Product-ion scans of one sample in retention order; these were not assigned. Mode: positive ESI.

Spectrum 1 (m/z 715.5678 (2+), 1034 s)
<masses>86.0963 124.9998 184.0732 185.0768</masses>
<heights>76 38 1000 46</heights>

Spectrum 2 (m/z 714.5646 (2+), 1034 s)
<masses>60.0809 86.0963 124.9997 184.0732 185.0768</masses>
<heights>21 78 34 1000 89</heights>

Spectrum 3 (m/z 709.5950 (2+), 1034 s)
<masses>86.0963 124.9998 184.0732</masses>
<heights>69 32 1000</heights>

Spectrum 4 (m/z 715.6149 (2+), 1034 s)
<masses>86.0963 124.9996 184.0732 185.0768</masses>
<heights>77 31 1000 39</heights>

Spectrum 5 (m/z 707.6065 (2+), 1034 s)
<masses>86.0963 124.9998 184.0733 185.0770 707.6054</masses>
<heights>70 32 1000 80 303</heights>

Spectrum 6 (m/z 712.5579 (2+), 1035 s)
<masses>86.0964 100.1120 124.9997 184.0733 185.0766 649.6528</masses>
<heights>69 22 34 1000 73 32</heights>

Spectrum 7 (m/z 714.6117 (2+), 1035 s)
<masses>86.0964 124.9996 184.0733 185.0769</masses>
<heights>70 30 1000 74</heights>

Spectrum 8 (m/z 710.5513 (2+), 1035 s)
<masses>60.0810 86.0963 100.1120 117.1385 124.9996 184.0733 185.0768 364.3569 366.3719 381.3835 383.3992 647.6442</masses>
<heights>21 74 197 27 34 1000 110 53 49 213 249 236</heights>

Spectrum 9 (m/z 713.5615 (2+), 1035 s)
<masses>86.0963 124.9997 184.0733 185.0771</masses>
<heights>68 33 1000 36</heights>

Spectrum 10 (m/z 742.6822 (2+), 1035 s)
<masses>58.0653 60.0809 86.0964 95.0853 105.0697 117.0699 122.0959 131.0858 145.1011 146.9814 156.4372 184.0733 185.0768 190.1215 248.6211 355.2983 384.3262 386.3414 401.3520 403.3678 667.6058</masses>
<heights>697 24 73 22 244 30 26 59 22 20 20 1000 78 26 20 63 373 754 184 196 54</heights>

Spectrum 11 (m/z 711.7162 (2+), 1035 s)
<masses>60.0809 86.0963 100.1120 124.9997 184.0733 185.0770 381.3832 382.3868 383.3988 384.4020 648.6478</masses>
<heights>21 73 72 26 1000 39 41 58 52 60 114</heights>

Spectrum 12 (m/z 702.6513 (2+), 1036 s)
<masses>81.0699 95.0853 105.0698 106.0733 117.0698 120.0810 122.0965 131.0856 132.0888 145.1010 146.1049 159.1165 184.0734 187.1482 201.1638 355.2992 356.3040 358.3097 367.3003 368.3026 375.3371 384.3257 385.3290 386.3413 401.3524 402.3554 639.5772 666.5989</masses>
<heights>34 32 530 50 188 35 88 268 65 96 36 34 35 49 47 157 124 348 62 48 90 949 1000 161 379 456 30 112</heights>

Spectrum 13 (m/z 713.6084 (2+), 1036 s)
<masses>86.0964 124.9997 184.0733 185.0768</masses>
<heights>71 33 1000 44</heights>

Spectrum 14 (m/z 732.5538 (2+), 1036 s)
<masses>86.0962 105.0698 106.0732 117.0699 118.0730 122.0965 124.9998 131.0855 132.0888 145.1012 184.0733 355.2964 356.3039 357.3053 368.3031 384.3255 385.3292 386.3376 387.3445 388.3478 388.3986 401.3516 402.3559 403.3628 404.3712 405.3747 668.6103 669.6213</masses>
<heights>76 625 226 116 49 79 29 139 68 58 1000 35 84 25 23 379 554 691 1000 563 26 162 238 219 229 124 29 123</heights>

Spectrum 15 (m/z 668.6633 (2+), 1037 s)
<masses>91.9983 100.1120 101.1154 105.0698 106.0731 117.0697 117.1385 118.0732 122.0962 131.0858 355.2995 356.3019 365.3593 366.3657 367.3724 368.3795 381.3821 382.3868 383.3901 384.3260 384.3988 385.3292 385.4048 386.3416 386.4027 387.3446 404.3710 650.6552</masses>
<heights>52 497 228 1000 238 101 81 57 78 171 56 80 67 71 58 65 82 222 352 253 259 387 250 505 138 901 51 431</heights>

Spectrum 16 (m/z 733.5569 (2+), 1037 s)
<masses>86.0963 105.0698 106.0732 117.0697 124.9995 131.0857 184.0733 185.0768 384.3255 385.3286 386.3349 387.3438 388.3480 389.3505 401.3529 402.3554 403.3603 404.3686 405.3738 670.6222</masses>
<heights>75 152 77 29 29 36 1000 91 68 145 160 213 204 83 33 67 60 46 43 20</heights>

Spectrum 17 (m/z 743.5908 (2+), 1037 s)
<masses>58.0653 59.0605 86.0963 124.9996 184.0732 185.0765 384.3250 385.3294 386.3417 387.3412</masses>
<heights>85 63 89 26 1000 37 22 30 38 39</heights>

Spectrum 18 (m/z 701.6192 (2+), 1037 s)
<masses>83.0856 105.0698 117.0698 122.0964 131.0855 145.1010 157.1015 159.1168 173.1323 187.1484 201.1631 215.1795 355.2986 367.3003 384.3258 401.3521 665.5956</masses>
<heights>23 239 136 40 172 64 22 26 35 30 23 22 138 52 1000 441 72</heights>

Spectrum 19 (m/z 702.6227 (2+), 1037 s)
<masses>81.0699 95.0853 105.0699 106.0733 117.0697 118.0730 122.0964 131.0855 132.0891 145.1015 159.1167 173.1320 184.0734 187.1477 201.1635 215.1775 355.2998 356.3026 358.3105 367.2991 375.3354 384.3259 385.3293 386.3398 401.3524 402.3555 639.5833 666.5994</masses>
<heights>48 43 517 63 191 36 72 242 59 81 33 38 45 61 44 36 162 96 369 46 101 971 1000 119 452 475 43 152</heights>

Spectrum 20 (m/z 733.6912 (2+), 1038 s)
<masses>86.0964 105.0698 106.0732 117.0696 124.9996 131.0859 184.0733 185.0767 384.3253 385.3286 386.3352 387.3435 388.3478 389.3509 402.3573 403.3585 404.3696 405.3747 670.6293</masses>
<heights>95 94 46 20 36 22 1000 126 43 98 91 137 144 62 39 36 40 28 24</heights>

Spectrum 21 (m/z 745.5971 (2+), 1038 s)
<masses>60.0809 86.0965 105.0698 106.0733 117.0697 122.0963 125.0000 131.0856 184.0733 185.0771 384.3248 385.3287 386.3412 387.3448 401.3525 402.3549 403.3692 404.3724 668.6134</masses>
<heights>82 76 134 24 25 24 33 28 1000 37 127 132 182 216 60 68 52 51 39</heights>

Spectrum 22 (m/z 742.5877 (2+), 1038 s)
<masses>58.0653 86.0963 105.0697 125.0000 184.0733 185.0768 384.3259 386.3413 401.3519 403.3681</masses>
<heights>161 80 48 33 1000 68 95 157 37 45</heights>

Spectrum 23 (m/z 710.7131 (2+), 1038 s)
<masses>86.0963 100.1120 117.1385 124.9998 184.0733 185.0771 364.3567 366.3726 381.3835 383.3991 647.6442</masses>
<heights>72 265 49 30 1000 100 79 68 313 307 319</heights>

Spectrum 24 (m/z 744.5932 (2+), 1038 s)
<masses>59.0604 60.0809 86.0963 105.0697 117.0695 122.0967 124.9997 131.0856 145.1010 184.0732 185.0764 355.2987 367.2990 384.3254 386.3410 401.3518 403.3678 667.6105</masses>
<heights>20 136 63 245 44 38 32 69 29 1000 85 61 29 385 701 212 162 68</heights>

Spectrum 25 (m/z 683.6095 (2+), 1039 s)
<masses>83.0852 91.9978 95.0854 100.1119 101.1152 105.0698 117.0698 117.1383 118.1418 122.0963 131.0854 143.0857 145.1010 159.1164 353.2846 355.2992 364.3551 365.3593 366.3645 367.2992 381.3832 382.3868 383.3892 384.3258 386.3407 401.3529 417.3483 647.6345</masses>
<heights>37 44 53 596 166 479 193 110 40 72 247 39 115 40 35 176 94 173 161 36 471 917 636 1000 183 278 47 850</heights>

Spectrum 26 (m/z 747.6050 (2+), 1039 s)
<masses>60.0808 86.0963 105.0698 106.0732 117.0698 122.0962 124.9997 131.0853 132.0888 145.1007 146.1047 159.1167 173.1320 184.0732 185.0764 201.1637 355.2977 356.3018 367.3003 368.3028 384.3256 385.3288 387.3444 401.3518 402.3553 666.6005</masses>
<heights>21 72 162 47 107 34 36 128 28 47 20 28 23 1000 38 24 91 84 40 29 542 638 20 279 375 155</heights>

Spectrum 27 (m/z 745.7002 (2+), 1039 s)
<masses>60.0810 86.0963 105.0698 124.9994 184.0732 185.0770 384.3258 385.3295 386.3409 387.3444 401.3531 402.3560 403.3691 404.3698</masses>
<heights>54 68 77 35 1000 41 64 74 97 127 37 44 27 33</heights>

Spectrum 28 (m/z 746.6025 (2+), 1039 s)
<masses>86.0963 105.0697 117.0697 122.0962 131.0853 145.1010 159.1167 173.1324 184.0732 185.0770 187.1479 201.1641 215.1791 355.2984 367.2991 384.3253 386.3397 387.3450 401.3519 665.5966</masses>
<heights>29 194 110 37 143 54 22 25 406 49 26 26 21 136 58 1000 24 20 534 152</heights>

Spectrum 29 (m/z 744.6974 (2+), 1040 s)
<masses>60.0810 86.0964 105.0698 117.0699 122.0962 125.0000 131.0856 184.0733 185.0771 355.2993 384.3253 386.3411 401.3525 403.3679 667.6147</masses>
<heights>73 78 168 30 30 36 40 1000 86 24 237 423 114 102 43</heights>

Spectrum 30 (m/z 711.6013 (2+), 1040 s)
<masses>86.0964 100.1121 124.9996 184.0732 185.0767 186.0773 364.3563 365.3601 381.3833 382.3863 383.3990 384.4021 648.6470</masses>
<heights>70 135 31 1000 65 21 22 22 90 102 87 109 162</heights>

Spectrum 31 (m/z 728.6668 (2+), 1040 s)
<masses>86.0963 105.0699 117.0698 122.0964 124.9999 131.0856 145.1012 146.9816 184.0732 185.0768 239.1786 298.0263 355.2982 384.3256 386.3414 400.3217 401.3518 403.3693 417.3474 505.2238 665.5978 683.5984</masses>
<heights>101 220 50 47 30 52 25 56 1000 84 22 22 55 475 182 27 262 24 44 21 48 22</heights>

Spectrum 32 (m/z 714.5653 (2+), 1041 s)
<masses>86.0964 124.9996 184.0733 185.0768 386.3430</masses>
<heights>73 39 1000 59 26</heights>

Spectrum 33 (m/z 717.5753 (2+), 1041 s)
<masses>86.0963 105.0698 106.0731 122.0963 124.9996 131.0857 184.0733 185.0766 384.3262 385.3290 386.3415 387.3448 401.3521 402.3538 403.3689 404.3697 668.6199</masses>
<heights>74 153 25 29 31 28 1000 40 130 108 149 181 47 52 31 37 25</heights>

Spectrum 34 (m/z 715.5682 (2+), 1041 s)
<masses>86.0963 124.9996 184.0732 185.0770</masses>
<heights>73 27 1000 48</heights>

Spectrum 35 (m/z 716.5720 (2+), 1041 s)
<masses>81.0699 86.0965 105.0698 117.0701 122.0962 124.9996 131.0854 145.1012 184.0733 185.0776 355.3004 367.2987 384.3256 386.3412 401.3521 403.3679 667.6125</masses>
<heights>20 76 321 75 54 28 66 28 1000 59 58 21 395 752 203 166 55</heights>

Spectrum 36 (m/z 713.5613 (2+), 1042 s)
<masses>86.0964 105.0698 124.9998 184.0733 185.0768 384.3264 414.3720</masses>
<heights>68 32 29 1000 48 22 44</heights>

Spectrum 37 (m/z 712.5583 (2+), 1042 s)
<masses>86.0963 100.1120 124.9996 184.0733 185.0773 382.3870 383.3948 384.4012 649.6479</masses>
<heights>80 43 29 1000 55 23 29 28 47</heights>

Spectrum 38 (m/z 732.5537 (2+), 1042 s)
<masses>86.0963 105.0699 124.9997 184.0732 384.3252 385.3283 386.3379 387.3442 388.3480</masses>
<heights>69 40 28 1000 32 36 56 75 47</heights>

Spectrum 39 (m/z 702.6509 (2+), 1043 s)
<masses>95.0853 105.0698 106.0732 109.1013 117.0698 118.0732 122.0962 131.0855 132.0887 143.0851 145.1012 159.1165 173.1322 187.1480 201.1638 355.2993 356.3015 358.3102 367.2973 368.3012 375.3357 384.3256 385.3288 386.3389 401.3519 402.3556 639.5759 666.5988</masses>
<heights>35 490 84 30 208 37 55 253 62 29 106 42 33 52 33 147 113 320 40 38 82 898 1000 63 385 411 33 103</heights>

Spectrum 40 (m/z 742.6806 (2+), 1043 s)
<masses>58.0652 86.0963 124.9996 184.0732 185.0768 386.3400</masses>
<heights>30 82 28 1000 62 24</heights>

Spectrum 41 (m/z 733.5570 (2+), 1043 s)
<masses>86.0963 124.9995 184.0733 185.0768 385.3295 387.3441 388.3476</masses>
<heights>68 28 1000 136 24 32 30</heights>

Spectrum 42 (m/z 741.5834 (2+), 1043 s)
<masses>86.0963 124.9996 184.0733 185.0770</masses>
<heights>73 33 1000 50</heights>

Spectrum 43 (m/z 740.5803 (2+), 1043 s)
<masses>86.0963 124.9998 184.0732 185.0770</masses>
<heights>72 28 1000 42</heights>

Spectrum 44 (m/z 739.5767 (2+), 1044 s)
<masses>86.0963 124.9997 184.0732 185.0767</masses>
<heights>69 36 1000 49</heights>

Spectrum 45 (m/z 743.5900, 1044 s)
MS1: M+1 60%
<masses>86.0963 124.9996 184.0732 185.0771</masses>
<heights>75 37 1000 45</heights>

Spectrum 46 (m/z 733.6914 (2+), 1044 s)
<masses>60.0808 86.0964 124.9997 184.0732 185.0768 387.3439 388.3467</masses>
<heights>20 74 29 1000 147 32 20</heights>

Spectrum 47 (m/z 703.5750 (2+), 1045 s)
<masses>60.0810 86.0963 105.0698 106.0732 117.0698 122.0962 124.9998 131.0852 132.0888 145.1013 184.0732 356.3037 358.3104 359.3120 375.3362 376.3392 384.3253 385.3285 386.3316 401.3509 402.3556 403.3583 640.5828 667.6000</masses>
<heights>20 90 145 30 60 21 26 56 23 21 1000 46 78 93 22 24 133 271 152 63 111 62 22 32</heights>

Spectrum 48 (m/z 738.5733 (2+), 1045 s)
<masses>86.0963 124.9996 184.0732 185.0768</masses>
<heights>68 32 1000 50</heights>

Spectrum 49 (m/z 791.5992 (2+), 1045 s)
<masses>86.0963 111.0915 124.9996 184.0732 185.0765</masses>
<heights>78 29 36 1000 45</heights>

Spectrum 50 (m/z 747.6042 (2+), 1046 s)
<masses>86.0965 105.0697 117.0698 122.0965 124.9998 131.0854 132.0888 145.1010 184.0732 185.0764 355.2985 356.3010 384.3256 385.3287 401.3520 402.3555 666.6032</masses>
<heights>71 110 62 21 31 87 23 27 1000 42 40 40 334 393 160 229 112</heights>

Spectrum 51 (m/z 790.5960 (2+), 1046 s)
<masses>60.0809 86.0963 124.9996 184.0733 185.0771 649.5217</masses>
<heights>22 90 39 1000 41 51</heights>

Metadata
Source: Homo sapiens
Instrument: Thermo Q Exactive Orbitrap
Run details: material: lung cancer cells; method: reversed phase C30, positive mode; strain: A549; genotype: wild type; time: 24 hours; chromatography: Reversed phase; Phenomenex Kinetex C18 (150 x 2.1mm,2.6um)
Project: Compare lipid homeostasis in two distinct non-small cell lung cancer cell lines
